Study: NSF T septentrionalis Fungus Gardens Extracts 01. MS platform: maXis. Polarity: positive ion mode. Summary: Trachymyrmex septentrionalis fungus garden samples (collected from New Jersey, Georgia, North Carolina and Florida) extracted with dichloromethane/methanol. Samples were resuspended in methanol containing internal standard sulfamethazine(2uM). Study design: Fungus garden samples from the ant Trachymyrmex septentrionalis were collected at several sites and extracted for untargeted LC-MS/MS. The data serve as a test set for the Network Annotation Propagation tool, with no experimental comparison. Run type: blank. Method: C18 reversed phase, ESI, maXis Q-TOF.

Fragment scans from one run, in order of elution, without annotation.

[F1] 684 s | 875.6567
**strong, above 25% of base peak** 872.217 873.217 873.642 875.658
**weak, below 25%** 189.159 240.079 277.075 282.281 293.057 313.089 359.084 371.268 496.465 596.280 719.623 755.621 761.531 818.744 844.025 857.554 871.219 873.090

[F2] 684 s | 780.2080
**strong, above 25% of base peak** 225.039 301.061 355.073 356.068 357.073 358.069 359.027 361.024 373.096 718.633 719.637 720.638 780.208
**weak, below 25%** 184.071 223.069 268.993 300.065 359.070 360.023 361.157 429.092 431.086

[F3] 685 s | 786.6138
**strong, above 25% of base peak** 184.075 718.629 719.625
**weak, below 25%** 232.027 237.079 285.024 298.947 299.062 329.259 490.352 503.438 528.353 616.333 665.025 705.596 739.424 740.614 752.574 765.134 770.520 771.568 783.605

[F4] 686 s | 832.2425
**strong, above 25% of base peak** 239.095 299.064 355.071 356.069 359.030
**weak, below 25%** 225.045 240.097 281.052 285.006 300.067 301.062 341.017 344.980 357.067 360.032 373.080 415.032 416.040 417.026 418.996 429.089 430.087

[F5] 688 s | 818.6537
**strong, above 25% of base peak** 818.659
**weak, below 25%** 209.050 215.106 234.145 300.065 327.068 358.074 392.275 416.054 464.262 496.824 550.404 646.511 651.027 663.556 706.518 722.898 759.591 799.683 815.058 816.585 817.041

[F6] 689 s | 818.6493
**strong, above 25% of base peak** 818.650
**weak, below 25%** 217.049 274.111 280.153 291.217 328.097 375.201 387.198 392.286 397.335 420.993 507.399 520.480 548.385 550.437 645.052 663.542 700.511 706.525 714.644 749.680 815.653

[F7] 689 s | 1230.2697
**strong, above 25% of base peak** 226.047 285.017 333.184 344.968 356.058 357.054 358.062 358.873 372.109 429.096 431.046 445.128 447.111 489.057 490.055 491.044 503.117 579.114 749.145 989.716 1007.298 1227.795

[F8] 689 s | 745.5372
**strong, above 25% of base peak** 743.649 745.535
**weak, below 25%** 195.002 283.233 319.226 326.268 347.219 405.757 409.352 448.283 523.337 556.273 607.389 676.626 679.309 688.604 689.891 691.527 702.186 710.667 711.566 742.672

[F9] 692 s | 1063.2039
**strong, above 25% of base peak** 1003.245 1004.244 1005.241 1006.251
**weak, below 25%** 356.074 371.101 429.104 541.112 575.513 615.129 653.330 683.022 789.150 833.019 1004.525 1006.163 1007.238 1008.250 1009.209 1009.261 1009.578 1033.821

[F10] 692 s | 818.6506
**strong, above 25% of base peak** 818.646
**weak, below 25%** 182.965 184.074 207.140 225.042 306.130 334.132 401.246 438.285 466.253 482.268 548.407 550.413 594.392 662.533 663.540 664.535 706.529 707.517 707.653 730.224 815.617

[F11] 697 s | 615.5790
**strong, above 25% of base peak** 615.583
**weak, below 25%** 218.041 222.080 225.050 285.007 285.031 286.028 287.004 299.066 300.062 326.164 328.968 355.067 357.066 399.004 403.982 515.329 546.974 553.995 555.372 613.561 613.597

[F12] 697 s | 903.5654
**strong, above 25% of base peak** 565.248 625.269 626.278 885.563 903.561
**weak, below 25%** 221.085 281.051 299.062 359.041 429.092 521.255 537.254 538.258 563.259 566.250 582.280 606.250 607.249 627.281 707.651 887.552 901.584
